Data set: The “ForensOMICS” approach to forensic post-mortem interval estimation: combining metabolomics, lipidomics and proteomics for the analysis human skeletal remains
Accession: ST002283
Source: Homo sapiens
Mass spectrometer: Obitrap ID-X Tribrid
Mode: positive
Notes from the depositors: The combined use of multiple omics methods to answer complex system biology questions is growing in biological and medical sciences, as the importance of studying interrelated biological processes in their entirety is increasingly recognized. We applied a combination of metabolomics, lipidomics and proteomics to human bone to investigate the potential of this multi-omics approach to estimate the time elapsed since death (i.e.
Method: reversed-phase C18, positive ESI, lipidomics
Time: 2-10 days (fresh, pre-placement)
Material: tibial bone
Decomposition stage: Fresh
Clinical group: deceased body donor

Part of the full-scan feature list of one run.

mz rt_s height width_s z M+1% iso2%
842.6980 585 6.0e5 11 1 61 -
804.6717 585 6.0e5 6 1 60 -
636.4465 585 3.9e5 9 - - -
917.7196 586 1.6e6 11 1 56 -
605.5507 586 1.2e6 5 1 42 -
836.6948 586 4.9e5 14 - - -
696.5933 586 3.9e5 4 - - -
548.5041 586 3.6e5 13 - - -
614.5717 586 3.3e5 4 - - -
996.8404 586 3.2e5 2 - - -
899.7683 586 3.2e5 13 - - -
838.7128 586 8.7e5 9 - - -
870.7350 586 4.2e5 4 - - -
679.5658 586 3.0e5 6 - - -
645.5435 587 9.0e5 5 1 45 -
568.7354 587 3.6e5 8 - - -
666.6038 588 1.2e6 6 1 45 -
624.4564 588 5.9e5 13 - - -
905.6973 588 3.1e5 9 - - -
837.6985 588 3.0e5 6 - - -
806.6868 588 1.4e6 14 1 62 -
891.7038 588 1.0e6 14 - - -
668.6181 588 6.6e5 5 1 49 -
898.7590 588 4.8e5 24 - - -
510.4372 588 4.2e5 10 - - -
513.8894 588 4.2e5 6 - - -
622.1052 588 4.2e5 19 - - -
519.0431 588 4.1e5 17 - - -
773.6196 588 3.3e5 16 - - -
553.7254 588 3.2e5 12 - - -
364.3429 588 3.2e5 11 - - -
793.0656 588 3.2e5 34 - - -
961.7679 588 3.0e5 12 - - -
651.4557 588 3.0e5 2 - - -
837.6581 588 2.7e5 7 - - -
916.7602 589 1.6e6 7 1 64 -
873.7396 589 4.5e5 17 - - -
760.6447 589 3.7e5 5 - - -
863.6736 589 3.7e5 8 - - -
827.6745 589 2.8e5 10 - - -
